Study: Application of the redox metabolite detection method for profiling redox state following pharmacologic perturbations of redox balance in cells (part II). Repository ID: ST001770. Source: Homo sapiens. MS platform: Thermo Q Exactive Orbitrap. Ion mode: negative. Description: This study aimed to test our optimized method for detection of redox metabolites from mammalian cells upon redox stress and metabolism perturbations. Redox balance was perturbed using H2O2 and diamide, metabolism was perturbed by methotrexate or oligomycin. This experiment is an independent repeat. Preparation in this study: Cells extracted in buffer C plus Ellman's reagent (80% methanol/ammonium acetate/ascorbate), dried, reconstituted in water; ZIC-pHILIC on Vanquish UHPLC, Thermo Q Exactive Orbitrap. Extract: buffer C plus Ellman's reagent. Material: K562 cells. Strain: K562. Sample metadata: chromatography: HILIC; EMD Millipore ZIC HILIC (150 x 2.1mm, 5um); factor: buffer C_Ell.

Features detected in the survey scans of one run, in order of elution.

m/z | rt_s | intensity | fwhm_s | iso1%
109.942 | 9 | 7.3e4 | 21 | -
87.009 | 15 | 5.1e5 | 6 | -
143.108 | 17 | 6.2e5 | 10 | -
91.022 | 27 | 7.5e5 | 6 | -
123.902 | 30 | 7.6e4 | 21 | -
114.936 | 35 | 1.1e5 | 93 | -
224.931 | 36 | 6.3e4 | 23 | -
146.966 | 38 | 1.7e5 | 61 | -
154.943 | 38 | 6.8e4 | 22 | -
143.108 | 41 | 6.3e5 | 31 | -
125.929 | 47 | 4.8e5 | 12 | -
134.895 | 47 | 3.2e5 | 10 | -
91.022 | 48 | 8.3e5 | 22 | -
117.929 | 48 | 7.7e5 | 9 | -
87.009 | 48 | 5.0e5 | 72 | -
122.036 | 48 | 2.9e5 | 19 | -
244.875 | 48 | 1.2e5 | 52 | -
91.030 | 48 | 1.1e5 | 19 | -
316.891 | 48 | 8.7e4 | 41 | -
150.067 | 48 | 8.3e4 | 19 | -
99.926 | 48 | 8.3e4 | 51 | -
159.031 | 48 | 8.1e4 | 9 | -
159.068 | 48 | 8.0e4 | 18 | -
108.046 | 48 | 7.6e4 | 21 | -
176.083 | 48 | 6.4e4 | 21 | -
108.020 | 48 | 6.1e4 | 21 | -
131.036 | 50 | 7.3e5 | 9 | -
133.945 | 50 | 7.3e5 | 18 | -
134.895 | 50 | 6.6e5 | 6 | -
107.036 | 50 | 6.2e5 | 18 | -
216.854 | 50 | 4.3e5 | 7 | -
165.935 | 50 | 3.9e5 | 6 | -
106.041 | 50 | 3.5e5 | 16 | -
94.005 | 50 | 3.2e5 | 10 | -
146.000 | 50 | 3.1e5 | 16 | -
139.938 | 50 | 2.4e5 | 25 | -
83.025 | 50 | 2.3e5 | 21 | -
183.031 | 50 | 2.0e5 | 12 | -
118.927 | 50 | 2.0e5 | 31 | -
109.041 | 50 | 2.0e5 | 21 | -
136.892 | 50 | 1.9e5 | 9 | -
86.000 | 50 | 1.5e5 | 18 | -
256.847 | 50 | 1.5e5 | 6 | -
107.025 | 50 | 1.3e5 | 19 | -
145.052 | 50 | 1.3e5 | 13 | -
161.914 | 50 | 1.3e5 | 7 | -
126.929 | 50 | 1.2e5 | 6 | -
217.854 | 50 | 1.2e5 | 6 | -
82.030 | 50 | 1.2e5 | 41 | -
161.047 | 50 | 1.2e5 | 19 | -
148.052 | 50 | 1.2e5 | 19 | -
162.067 | 50 | 1.1e5 | 13 | -
121.052 | 50 | 1.1e5 | 12 | -
175.063 | 50 | 1.0e5 | 21 | -
107.942 | 50 | 9.9e4 | 18 | -
130.041 | 50 | 9.5e4 | 19 | -
134.036 | 50 | 9.5e4 | 22 | -
201.078 | 50 | 9.1e4 | 13 | -
189.078 | 50 | 8.9e4 | 12 | -
141.021 | 50 | 8.8e4 | 19 | -
169.016 | 50 | 8.8e4 | 9 | -
110.000 | 50 | 8.6e4 | 19 | -
155.036 | 50 | 8.1e4 | 16 | -
201.906 | 50 | 7.9e4 | 15 | -
121.004 | 50 | 7.9e4 | 16 | -
294.831 | 50 | 7.8e4 | 4 | -
133.041 | 50 | 7.8e4 | 28 | -
146.047 | 50 | 7.7e4 | 16 | -
132.057 | 50 | 7.6e4 | 18 | -
215.094 | 50 | 7.4e4 | 16 | -
146.072 | 50 | 7.3e4 | 21 | -
97.041 | 50 | 7.2e4 | 28 | -
204.078 | 50 | 7.1e4 | 9 | -
188.083 | 50 | 7.0e4 | 9 | -
158.036 | 50 | 7.0e4 | 10 | -
203.094 | 50 | 6.9e4 | 12 | -
179.083 | 50 | 6.9e4 | 7 | -
174.067 | 50 | 6.9e4 | 9 | -
173.083 | 50 | 6.5e4 | 12 | -
144.057 | 50 | 6.5e4 | 19 | -
217.073 | 50 | 6.5e4 | 16 | -
119.062 | 50 | 6.3e4 | 10 | -
149.072 | 50 | 6.2e4 | 9 | -
185.047 | 50 | 6.1e4 | 6 | -
136.942 | 50 | 6.0e4 | 13 | -
116.025 | 50 | 6.0e4 | 22 | -
194.906 | 51 | 4.5e5 | 54 | -
114.934 | 51 | 3.2e5 | 40 | -
138.911 | 51 | 2.7e5 | 48 | -
178.903 | 51 | 1.9e5 | 51 | -
195.906 | 51 | 7.5e4 | 48 | -
118.933 | 51 | 6.3e4 | 24 | -
156.921 | 53 | 1.1e5 | 52 | -
100.986 | 56 | 3.7e5 | 62 | -
143.108 | 57 | 6.5e5 | 32 | -
206.950 | 57 | 8.5e4 | 43 | -
137.941 | 65 | 9.5e5 | 28 | 3
170.028 | 71 | 6.1e4 | 44 | -
91.022 | 78 | 8.4e5 | 38 | -
147.030 | 78 | 7.3e4 | 45 | -
334.897 | 84 | 7.3e4 | 41 | -
310.878 | 84 | 7.0e4 | 42 | -
284.868 | 84 | 5.9e4 | 41 | -
100.986 | 86 | 3.8e5 | 26 | -
294.904 | 90 | 1.2e5 | 42 | -
909.554 | 95 | 3.0e5 | 9 | -
769.507 | 95 | 1.5e5 | 9 | -
416.762 | 95 | 9.8e4 | 6 | 48
309.102 | 95 | 6.3e4 | 5 | -
465.305 | 96 | 4.0e5 | 9 | 25
647.249 | 96 | 6.4e4 | 6 | -
861.556 | 97 | 1.0e6 | 13 | 46
835.537 | 97 | 9.6e5 | 15 | 83
819.522 | 97 | 8.5e5 | 9 | -
834.531 | 97 | 7.8e5 | 11 | -
786.535 | 97 | 5.7e5 | 13 | 43
745.506 | 97 | 5.6e5 | 9 | -
887.569 | 97 | 5.3e5 | 15 | 44
287.143 | 97 | 5.3e5 | 5 | -
788.551 | 97 | 5.1e5 | 19 | -
833.522 | 97 | 4.7e5 | 13 | -
945.360 | 97 | 4.2e5 | 9 | -
911.570 | 97 | 3.3e5 | 9 | 61
719.491 | 97 | 3.0e5 | 9 | -
821.537 | 97 | 2.8e5 | 9 | -
771.524 | 97 | 2.8e5 | 9 | -
280.135 | 97 | 2.8e5 | 9 | -
859.540 | 97 | 2.7e5 | 9 | -
379.753 | 97 | 2.2e5 | 10 | 29
463.265 | 97 | 1.5e5 | 5 | -
449.249 | 97 | 1.4e5 | 6 | 57
393.770 | 97 | 1.2e5 | 6 | 46
391.359 | 97 | 1.1e5 | 5 | -
461.364 | 97 | 8.0e4 | 6 | -
453.290 | 97 | 7.5e4 | 5 | -
392.761 | 97 | 6.9e4 | 6 | 70
462.257 | 97 | 6.7e4 | 6 | -
393.375 | 97 | 6.6e4 | 5 | -
693.476 | 97 | 6.6e4 | 5 | -
697.295 | 98 | 1.5e5 | 6 | -
619.218 | 98 | 6.4e4 | 6 | -
764.526 | 99 | 9.1e5 | 11 | 42
746.515 | 99 | 8.6e5 | 15 | -
844.577 | 99 | 8.3e5 | 23 | -
866.561 | 99 | 7.9e5 | 11 | 49
760.520 | 99 | 7.7e5 | 17 | 31
381.232 | 99 | 7.4e5 | 9 | 24
714.512 | 99 | 5.6e5 | 19 | -
894.591 | 99 | 5.6e5 | 13 | 62
870.592 | 99 | 5.3e5 | 19 | 37
425.258 | 99 | 5.1e5 | 9 | 33
720.500 | 99 | 5.0e5 | 13 | 48
365.343 | 99 | 4.7e5 | 10 | -
892.576 | 99 | 4.3e5 | 9 | 69
321.211 | 99 | 4.0e5 | 9 | -
684.267 | 99 | 3.0e5 | 5 | 31
223.028 | 99 | 2.9e5 | 8 | -
889.585 | 99 | 2.8e5 | 13 | -
274.124 | 99 | 2.8e5 | 6 | -
872.607 | 99 | 2.7e5 | 9 | -
469.285 | 99 | 2.5e5 | 10 | 29
130.931 | 99 | 2.3e5 | 112 | -
367.359 | 99 | 2.2e5 | 9 | -
513.310 | 99 | 2.2e5 | 6 | -
698.561 | 99 | 2.1e5 | 10 | 26
272.119 | 99 | 1.9e5 | 10 | -
573.333 | 99 | 1.9e5 | 6 | -
465.289 | 99 | 1.6e5 | 6 | -
409.264 | 99 | 1.2e5 | 8 | -
377.237 | 99 | 1.1e5 | 8 | -
363.327 | 99 | 1.0e5 | 6 | -
397.333 | 99 | 8.6e4 | 4 | -
239.149 | 99 | 8.3e4 | 6 | -
383.354 | 99 | 7.4e4 | 6 | -
694.307 | 99 | 6.8e4 | 4 | -
562.522 | 99 | 6.6e4 | 6 | -
353.217 | 99 | 6.5e4 | 5 | -
367.232 | 99 | 5.9e4 | 4 | -
565.278 | 99 | 5.9e4 | 4 | -
536.505 | 101 | 9.4e5 | 11 | 41
421.227 | 101 | 8.9e5 | 43 | 29
534.489 | 101 | 8.7e5 | 7 | 20
485.279 | 101 | 5.9e5 | 7 | 28
529.305 | 101 | 3.3e5 | 7 | 32
337.312 | 101 | 2.0e5 | 9 | -
508.473 | 101 | 1.2e5 | 6 | -
313.165 | 101 | 1.2e5 | 8 | -
349.206 | 101 | 9.1e4 | 6 | -
617.360 | 101 | 9.1e4 | 6 | -
646.456 | 101 | 8.2e4 | 6 | -
722.517 | 102 | 9.6e5 | 15 | 40
716.527 | 102 | 8.9e5 | 41 | -
842.561 | 102 | 8.7e5 | 15 | 50
790.536 | 102 | 5.6e5 | 11 | 61
239.060 | 102 | 5.1e5 | 16 | -
644.601 | 102 | 4.8e5 | 8 | 43
91.177 | 102 | 4.6e5 | 15 | -
671.468 | 102 | 4.5e5 | 8 | 34
806.560 | 102 | 4.4e5 | 19 | -
699.500 | 102 | 4.4e5 | 23 | -
